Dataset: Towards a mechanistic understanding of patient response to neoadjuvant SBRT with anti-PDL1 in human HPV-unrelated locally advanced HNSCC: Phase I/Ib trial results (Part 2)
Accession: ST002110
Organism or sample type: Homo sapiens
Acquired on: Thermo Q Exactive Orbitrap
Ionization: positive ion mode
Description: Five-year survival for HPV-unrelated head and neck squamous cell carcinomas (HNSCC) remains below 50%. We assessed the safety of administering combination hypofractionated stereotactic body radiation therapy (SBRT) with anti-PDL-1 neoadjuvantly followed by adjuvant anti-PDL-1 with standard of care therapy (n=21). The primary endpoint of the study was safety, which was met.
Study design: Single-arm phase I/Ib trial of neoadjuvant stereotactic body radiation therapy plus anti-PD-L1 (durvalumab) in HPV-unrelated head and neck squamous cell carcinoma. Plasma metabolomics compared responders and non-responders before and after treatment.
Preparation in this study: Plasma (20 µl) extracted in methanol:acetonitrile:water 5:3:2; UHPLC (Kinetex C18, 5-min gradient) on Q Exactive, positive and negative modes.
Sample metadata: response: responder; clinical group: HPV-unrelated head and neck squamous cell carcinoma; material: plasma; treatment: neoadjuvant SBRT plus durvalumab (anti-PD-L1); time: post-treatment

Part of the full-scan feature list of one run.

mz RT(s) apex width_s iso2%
336.015 38 2.2e5 2 -
381.023 38 2.0e5 2 -
263.013 38 2.0e5 2 -
599.000 38 1.9e5 1 -
449.010 38 1.7e5 1 -
157.084 38 1.4e5 3 -
132.987 38 1.3e5 3 -
70.065 38 1.0e5 3 -
82.026 38 9.9e4 3 -
287.070 38 1.8e5 1 -
214.056 38 1.5e5 2 -
129.052 38 1.5e5 4 -
268.027 38 1.4e5 2 -
192.074 38 1.4e5 2 -
306.976 38 1.4e5 2 -
550.842 38 1.3e5 2 -
562.874 38 1.2e5 2 -
320.034 38 7.5e4 3 -
188.175 39 2.9e5 2 -
285.988 39 2.1e5 1 -
346.880 39 1.8e5 3 -
98.919 39 4.8e5 2 -
598.751 39 3.7e5 2 -
121.974 39 2.4e5 1 -
189.134 39 1.6e5 2 -
221.025 39 1.8e5 1 -
163.110 40 4.6e5 1 -
142.901 40 4.5e5 1 -
169.986 40 4.3e5 2 -
118.061 40 4.1e5 1 -
152.032 40 3.9e5 2 -
504.869 40 3.2e5 2 -
155.043 40 3.1e5 2 -
250.996 40 2.8e5 1 -
222.888 40 2.4e5 2 -
151.039 40 1.5e5 1 -
365.105 40 1.4e5 1 -
180.904 40 7.2e4 2 -
119.083 40 3.8e5 3 -
120.090 40 3.4e5 2 -
170.042 40 2.2e5 2 -
280.847 40 1.9e5 1 -
186.912 40 1.6e5 2 -
79.042 40 3.5e5 2 -
157.988 40 1.2e5 1 -
117.067 41 3.7e5 1 -
187.058 41 2.3e5 2 -
622.055 41 4.5e5 2 -
189.123 41 4.5e5 1 -
202.118 41 4.4e5 1 -
597.052 41 4.0e5 1 -
179.048 41 4.0e5 2 -
194.117 41 3.7e5 1 -
172.133 41 3.3e5 1 -
153.138 41 3.2e5 1 -
85.028 41 2.9e5 3 -
122.096 41 2.3e5 1 -
298.052 41 2.3e5 5 -
789.078 41 1.9e5 2 -
349.110 41 1.9e5 2 -
82.002 41 1.7e5 1 -
144.065 41 1.4e5 3 -
88.039 41 1.2e5 3 -
68.997 41 4.4e5 2 -
154.050 41 4.2e5 1 -
638.497 41 4.1e5 1 -
111.005 41 4.0e5 1 -
358.113 41 3.9e5 1 -
148.042 41 3.5e5 1 -
247.129 41 3.5e5 1 -
133.061 41 3.5e5 4 -
241.154 41 3.3e5 2 -
88.112 41 2.9e5 2 -
69.070 41 2.9e5 1 -
156.138 41 2.9e5 2 -
91.054 41 2.9e5 1 -
575.070 41 2.4e5 1 -
200.127 41 2.2e5 2 -
121.065 41 2.2e5 1 -
87.007 41 2.1e5 1 -
178.086 41 2.1e5 2 -
162.076 41 1.9e5 2 -
96.044 41 1.5e5 2 -
103.054 42 3.8e5 2 -
315.079 42 3.5e5 2 -
143.034 42 3.3e5 1 -
637.016 42 3.2e5 2 -
144.081 42 3.0e5 2 -
159.092 42 2.8e5 1 -
634.005 42 2.7e5 1 -
149.060 42 2.4e5 2 -
455.960 42 2.3e5 1 -
415.964 42 2.2e5 1 -
460.961 42 2.1e5 2 -
181.072 42 1.7e5 2 -
676.972 42 1.6e5 2 -
103.050 42 1.4e5 3 -
171.100 42 1.4e5 64 -
719.029 42 1.3e5 2 -
152.071 42 9.7e4 3 -
